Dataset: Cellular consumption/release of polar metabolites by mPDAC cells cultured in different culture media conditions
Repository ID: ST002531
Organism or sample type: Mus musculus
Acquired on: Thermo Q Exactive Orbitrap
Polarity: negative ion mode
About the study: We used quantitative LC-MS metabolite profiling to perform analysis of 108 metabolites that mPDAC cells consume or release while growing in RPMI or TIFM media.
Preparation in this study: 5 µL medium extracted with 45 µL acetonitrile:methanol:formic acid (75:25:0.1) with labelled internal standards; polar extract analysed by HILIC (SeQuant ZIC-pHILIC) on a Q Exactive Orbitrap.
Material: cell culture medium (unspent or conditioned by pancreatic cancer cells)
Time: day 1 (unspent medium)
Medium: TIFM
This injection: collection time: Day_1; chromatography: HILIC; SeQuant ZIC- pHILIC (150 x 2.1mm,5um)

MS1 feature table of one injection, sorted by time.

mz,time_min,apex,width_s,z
111.010,10.09,1.1e5,11,-
105.003,10.09,5.1e4,17,-
401.950,10.09,4.4e4,12,-
166.064,10.09,3.6e4,19,-
137.992,10.09,3.4e4,15,-
170.047,10.09,3.2e4,17,-
157.015,10.09,3.0e4,13,-
111.021,10.09,2.9e4,47,-
86.044,10.09,2.8e4,13,-
308.080,10.09,2.5e4,12,-
447.026,10.09,2.2e4,8,-
292.202,10.09,2.0e4,20,-
194.078,10.11,2.3e5,12,-
311.112,10.11,5.3e4,21,-
369.048,10.11,4.6e4,9,-
159.031,10.11,3.6e4,48,-
119.055,10.11,3.0e4,18,-
187.063,10.11,2.1e4,11,-
411.494,10.11,2.0e4,5,-
479.926,10.11,1.9e4,5,-
274.010,10.13,1.2e5,15,-
145.052,10.13,7.3e4,15,-
150.088,10.13,5.4e4,11,-
197.086,10.13,4.6e4,12,-
357.942,10.13,3.0e4,13,-
298.974,10.14,2.5e5,14,1
270.105,10.14,1.3e5,17,-
116.929,10.14,9.3e4,18,-
82.030,10.14,8.1e4,44,-
305.014,10.14,6.8e4,14,-
258.984,10.14,4.2e4,13,-
127.052,10.14,4.0e4,12,-
237.952,10.14,3.4e4,12,-
168.701,10.14,3.3e4,25,-
248.074,10.14,2.7e4,18,-
273.002,10.14,2.4e4,14,-
206.218,10.14,2.3e4,7,-
292.061,10.14,2.2e4,8,-
418.004,10.14,2.2e4,8,-
866.865,10.14,2.1e4,8,-
77.970,10.14,2.0e4,13,-
286.914,10.16,1.3e5,12,-
302.975,10.16,8.8e4,12,-
313.934,10.16,8.4e4,11,-
301.978,10.16,8.4e4,12,-
252.886,10.16,5.7e4,14,-
225.101,10.16,5.6e4,12,-
272.885,10.16,4.8e4,13,-
195.907,10.16,4.8e4,14,-
160.063,10.16,3.0e4,13,-
287.914,10.16,2.5e4,7,-
75.070,10.16,2.3e4,7,-
229.974,10.16,2.3e4,5,-
239.025,10.16,1.9e4,7,-
154.949,10.18,2.0e5,12,-
135.061,10.18,1.3e5,7,-
310.905,10.18,6.9e4,10,-
254.884,10.18,6.7e4,10,-
276.934,10.18,5.1e4,27,-
236.955,10.18,4.7e4,11,-
277.966,10.18,4.0e4,8,-
157.052,10.18,3.8e4,25,-
453.930,10.18,3.3e4,7,-
90.972,10.18,3.2e4,14,-
137.988,10.18,2.9e4,14,-
159.068,10.18,2.8e4,10,-
133.993,10.18,2.7e4,7,-
155.948,10.18,2.6e4,7,-
380.954,10.18,2.0e4,7,-
167.045,10.18,2.0e4,10,-
299.971,10.20,2.4e5,14,-
174.956,10.20,1.9e5,11,-
209.936,10.20,1.0e5,12,-
378.957,10.20,1.0e5,12,-
288.911,10.20,6.9e4,10,-
115.041,10.20,5.7e4,39,-
217.085,10.20,5.4e4,11,-
258.923,10.20,4.6e4,15,-
138.060,10.20,4.1e4,8,-
234.923,10.20,4.1e4,11,-
211.933,10.20,3.5e4,13,-
336.901,10.20,3.5e4,7,-
431.095,10.20,2.4e4,8,-
94.984,10.22,1.1e5,14,-
233.926,10.22,6.8e4,8,-
324.047,10.22,3.4e4,10,-
164.985,10.22,3.0e4,14,-
185.024,10.22,2.9e4,6,-
283.109,10.22,2.4e4,11,-
156.945,10.22,2.3e4,6,-
211.099,10.22,1.9e4,10,-
358.991,10.24,1.0e5,6,-
136.045,10.24,1.0e5,6,-
319.030,10.24,9.7e4,12,-
355.981,10.24,9.0e4,6,-
247.992,10.24,8.9e4,7,-
283.010,10.24,8.8e4,7,-
188.094,10.24,5.5e4,12,3
249.999,10.24,5.4e4,8,-
284.140,10.24,5.0e4,12,-
280.008,10.24,4.1e4,5,-
286.063,10.24,3.7e4,11,-
142.918,10.24,3.6e4,17,-
182.014,10.24,3.5e4,6,-
254.044,10.24,3.0e4,5,-
105.937,10.24,2.8e4,8,-
144.031,10.24,2.6e4,11,-
106.043,10.26,1.4e5,7,-
282.012,10.26,1.3e5,7,-
265.085,10.26,8.2e4,9,-
279.002,10.26,8.0e4,7,-
290.140,10.26,6.2e4,11,-
225.112,10.26,5.6e4,11,-
293.131,10.26,4.6e4,7,-
411.093,10.26,3.2e4,12,-
171.068,10.26,3.0e4,15,-
170.998,10.28,1.9e5,24,-
150.024,10.28,1.7e5,7,-
203.035,10.28,6.6e4,7,-
115.004,10.28,6.4e4,11,-
293.178,10.28,5.3e4,34,-
200.025,10.28,5.2e4,7,-
362.931,10.28,4.5e4,5,-
109.050,10.28,4.2e4,6,-
170.014,10.28,3.8e4,9,-
74.994,10.28,3.0e4,15,-
254.090,10.28,2.8e4,6,-
227.131,10.28,2.8e4,13,-
311.171,10.28,2.3e4,5,-
326.112,10.30,2.0e5,8,-
219.067,10.30,2.0e5,9,-
316.113,10.30,1.8e5,9,-
291.051,10.30,1.1e5,7,-
216.030,10.30,1.0e5,6,-
397.991,10.30,9.6e4,11,-
219.040,10.30,9.6e4,6,-
284.953,10.30,9.2e4,7,-
208.085,10.30,8.5e4,15,-
94.973,10.30,6.7e4,9,-
271.062,10.30,6.6e4,8,-
334.102,10.30,5.6e4,22,-
94.990,10.30,4.7e4,7,-
106.070,10.30,4.7e4,12,-
98.025,10.30,4.2e4,31,-
301.056,10.30,4.1e4,6,-
232.030,10.30,2.3e4,8,-
331.129,10.32,1.1e5,7,1
159.499,10.32,1.0e5,7,-
553.729,10.32,7.0e4,6,-
326.030,10.32,5.5e4,9,-
250.079,10.32,5.5e4,8,-
403.008,10.32,5.0e4,8,-
381.102,10.32,4.3e4,9,-
109.795,10.32,3.4e4,28,-
175.063,10.32,3.2e4,62,-
119.947,10.32,2.7e4,12,-
146.029,10.34,2.2e5,12,-
146.038,10.34,2.0e5,11,-
317.098,10.34,1.6e5,9,-
151.081,10.34,1.2e5,8,-
151.056,10.34,1.2e5,15,-
146.036,10.34,1.0e5,6,-
226.096,10.34,9.3e4,7,-
146.033,10.34,8.9e4,13,-
464.128,10.34,4.8e4,9,-
469.733,10.34,4.7e4,27,-
159.439,10.34,4.6e4,27,-
264.921,10.34,4.1e4,18,-
136.086,10.34,3.9e4,29,-
107.594,10.34,3.7e4,22,-
97.521,10.34,3.7e4,28,-
301.903,10.34,3.5e4,31,-
81.553,10.34,3.1e4,28,-
152.924,10.34,3.1e4,28,-
294.403,10.36,4.7e4,13,-
168.752,10.36,4.4e4,27,-
256.743,10.36,4.4e4,19,-
116.026,10.36,4.4e4,9,-
167.037,10.36,4.3e4,14,-
423.933,10.36,4.2e4,11,-
138.002,10.36,4.1e4,11,-
662.408,10.36,4.0e4,17,-
74.028,10.36,3.5e4,8,-
130.846,10.36,3.4e4,31,-
90.446,10.36,3.0e4,8,-
88.776,10.36,2.6e4,19,-
123.903,10.38,1.5e5,80,-
159.496,10.38,1.3e5,15,-
76.030,10.38,1.2e5,9,-
122.986,10.38,1.1e5,11,-
175.039,10.38,6.4e4,12,-
523.380,10.38,6.2e4,21,-
115.959,10.38,4.6e4,13,-
92.471,10.38,4.4e4,16,-
167.004,10.38,4.0e4,12,-
221.007,10.38,3.8e4,26,-
108.137,10.38,3.2e4,9,-
103.016,10.38,3.1e4,28,-
115.603,10.38,3.0e4,29,-
199.001,10.38,3.0e4,25,-
74.208,10.38,2.4e4,14,-
109.239,10.38,2.3e4,15,-
293.101,10.40,2.4e5,11,-
168.029,10.40,2.4e5,15,-
329.115,10.40,1.4e5,11,-
115.004,10.40,7.8e4,6,-
141.277,10.40,7.6e4,7,-
662.392,10.40,6.3e4,19,-
553.777,10.40,6.1e4,8,-
124.041,10.40,5.1e4,20,-
166.995,10.40,4.8e4,14,-
753.764,10.40,4.7e4,6,-
224.263,10.40,4.6e4,8,-
159.437,10.40,4.5e4,16,-
350.364,10.40,4.4e4,37,-
464.136,10.40,4.4e4,13,-
197.527,10.40,4.3e4,25,-
115.967,10.40,4.1e4,12,-
188.417,10.40,3.7e4,29,-
155.718,10.40,3.5e4,20,-
104.004,10.40,3.4e4,14,-
176.458,10.40,3.3e4,24,-
113.226,10.40,3.3e4,8,-
89.206,10.40,3.2e4,20,-
97.989,10.40,3.2e4,26,-
173.091,10.40,3.1e4,11,-
81.197,10.40,3.1e4,14,-
638.232,10.40,3.0e4,13,-
86.044,10.40,3.0e4,9,-
98.802,10.40,3.0e4,9,-
115.930,10.40,2.9e4,16,-
85.251,10.40,2.8e4,29,-
85.194,10.40,2.7e4,11,-
138.017,10.40,2.7e4,11,-
80.141,10.40,2.4e4,11,-
151.070,10.42,2.5e5,12,-
320.100,10.42,1.9e5,11,-
152.061,10.42,1.4e5,14,-
334.131,10.42,8.4e4,9,-
637.984,10.42,8.0e4,40,-
131.047,10.42,8.0e4,13,-
152.013,10.42,7.8e4,18,-
159.556,10.42,5.9e4,21,-
865.167,10.42,5.7e4,21,-
196.054,10.42,5.2e4,7,-
476.168,10.42,4.6e4,6,-
481.185,10.42,4.6e4,5,-
192.245,10.42,4.2e4,22,-
74.199,10.42,4.2e4,11,-
250.850,10.42,4.1e4,16,-
144.137,10.42,3.7e4,20,-
287.175,10.42,3.7e4,28,-
312.354,10.42,3.5e4,26,-
503.167,10.42,3.5e4,9,-
245.159,10.42,3.4e4,32,-
99.419,10.42,3.2e4,20,-
165.602,10.42,3.2e4,28,-
237.872,10.42,3.2e4,35,-
146.693,10.42,3.0e4,14,-
541.272,10.42,3.0e4,16,-
71.795,10.42,3.0e4,8,-
85.179,10.42,2.8e4,13,-
165.051,10.44,1.4e5,14,-
136.100,10.44,1.2e5,13,-
146.057,10.44,8.9e4,8,-
116.047,10.44,5.8e4,14,-
586.762,10.44,4.4e4,24,-
271.358,10.44,4.2e4,8,-
151.049,10.44,4.0e4,8,-
188.444,10.44,3.9e4,8,-
325.117,10.44,3.9e4,12,-
293.045,10.44,3.8e4,15,-
88.799,10.44,3.2e4,26,-
125.901,10.44,3.1e4,20,-
105.986,10.44,2.9e4,18,-
205.875,10.44,2.8e4,9,-
85.165,10.44,2.6e4,14,-
79.106,10.44,2.5e4,22,-
121.235,10.44,2.5e4,8,-
315.083,10.46,2.1e5,11,-
173.046,10.46,1.7e5,14,-
193.047,10.46,1.3e5,11,-
193.066,10.46,1.3e5,16,-
321.144,10.46,1.3e5,8,-
303.135,10.46,8.7e4,9,-
326.161,10.46,6.9e4,12,-
156.031,10.46,6.3e4,13,-
135.032,10.46,5.7e4,27,-
342.082,10.46,5.4e4,7,-
146.093,10.46,4.4e4,14,-
94.774,10.46,3.6e4,18,-
117.436,10.46,3.2e4,21,-
93.007,10.46,3.2e4,17,-
188.094,10.46,2.9e4,17,-
137.964,10.46,2.8e4,9,-
124.301,10.46,2.8e4,8,-
260.989,10.46,2.8e4,6,-
86.022,10.46,2.5e4,13,-
87.592,10.46,2.2e4,7,-
269.129,10.48,1.6e5,11,-
294.399,10.48,4.3e4,22,-
343.126,10.48,3.1e4,6,-
98.798,10.48,2.8e4,5,-
151.045,10.50,2.2e5,11,-
121.034,10.50,2.1e5,4,-
300.051,10.50,1.8e5,12,-
256.022,10.50,8.9e4,13,-
154.052,10.50,7.1e4,12,-
115.953,10.50,3.1e4,5,-
301.068,10.52,7.0e4,7,-
279.085,10.52,4.3e4,6,-
255.068,10.52,3.4e4,12,-
334.000,10.52,3.3e4,11,-
104.004,10.52,3.2e4,13,-
288.116,10.52,3.1e4,6,-
115.004,10.54,1.7e5,7,-
132.024,10.54,1.7e5,9,-
305.081,10.54,8.6e4,7,-
283.099,10.54,5.2e4,9,-
310.098,10.54,4.9e4,8,-
166.083,10.56,1.7e5,11,-
132.015,10.56,8.0e4,11,-
159.499,10.56,7.7e4,20,-
71.014,10.56,6.3e4,13,-
144.068,10.56,4.8e4,35,-
132.050,10.56,4.8e4,8,-
143.072,10.56,2.1e4,15,-
137.987,10.56,2.1e4,7,-
132.026,10.58,2.4e5,6,-
132.035,10.58,2.1e5,12,-
132.038,10.58,1.1e5,15,-
91.031,10.58,3.4e4,37,-
132.012,10.58,3.3e4,13,-
315.090,10.60,3.0e4,14,-
128.193,10.60,2.3e4,11,-
146.692,10.60,2.2e4,20,-
85.195,10.60,2.2e4,18,-
117.436,10.60,2.1e4,13,-
115.005,10.62,2.5e5,12,-
91.051,10.62,2.4e5,13,-
269.083,10.62,1.8e5,11,-
287.052,10.62,1.5e5,9,-
136.029,10.62,1.4e5,7,-
118.034,10.62,1.3e5,15,-
133.028,10.62,1.2e5,13,-
265.070,10.62,5.8e4,11,-
140.244,10.62,5.6e4,11,-
306.998,10.62,5.0e4,20,-
209.061,10.62,4.5e4,11,-
865.187,10.62,3.9e4,14,-
184.063,10.62,3.9e4,30,-
523.373,10.62,3.4e4,23,-
167.059,10.62,3.2e4,25,-
446.086,10.62,3.2e4,5,-
157.052,10.62,2.8e4,38,-
138.031,10.62,2.8e4,14,-
384.521,10.62,2.6e4,15,-
235.971,10.62,2.4e4,9,-
295.079,10.64,1.9e5,9,-
158.027,10.64,1.7e5,12,-
273.097,10.64,1.5e5,11,-
137.042,10.64,1.4e5,14,-
154.013,10.64,1.3e5,13,-
114.021,10.64,1.1e5,17,-
179.031,10.64,1.0e5,9,-
136.058,10.64,9.4e4,11,-
136.056,10.64,6.3e4,13,-
136.036,10.64,6.1e4,15,-
436.059,10.64,6.1e4,15,-
137.049,10.64,6.1e4,17,-
136.033,10.64,5.6e4,8,-
307.995,10.64,4.3e4,20,-
454.114,10.64,3.0e4,6,-
220.028,10.64,2.8e4,7,-
313.047,10.64,2.8e4,12,-
81.046,10.64,2.3e4,24,-
206.054,10.64,2.0e4,8,-
383.976,10.66,8.1e4,13,-
311.011,10.66,7.5e4,15,-
90.019,10.66,5.5e4,19,-
553.734,10.66,5.1e4,9,-
312.008,10.66,4.8e4,21,-
261.030,10.66,3.2e4,12,-
140.073,10.66,3.2e4,26,-
340.984,10.66,3.1e4,12,-
206.224,10.66,2.7e4,11,-
115.977,10.66,2.6e4,14,-
98.817,10.66,2.4e4,20,-
115.942,10.66,2.4e4,9,-
116.026,10.66,2.2e4,36,-
85.201,10.66,2.2e4,18,-
158.588,10.66,2.0e4,42,-
387.989,10.68,1.3e5,15,1
136.061,10.68,9.9e4,14,-
136.031,10.68,9.7e4,8,-
123.038,10.68,7.6e4,11,-
132.018,10.68,6.7e4,12,-
132.047,10.68,6.6e4,8,-
132.054,10.68,2.5e4,9,-
222.064,10.68,2.4e4,12,-
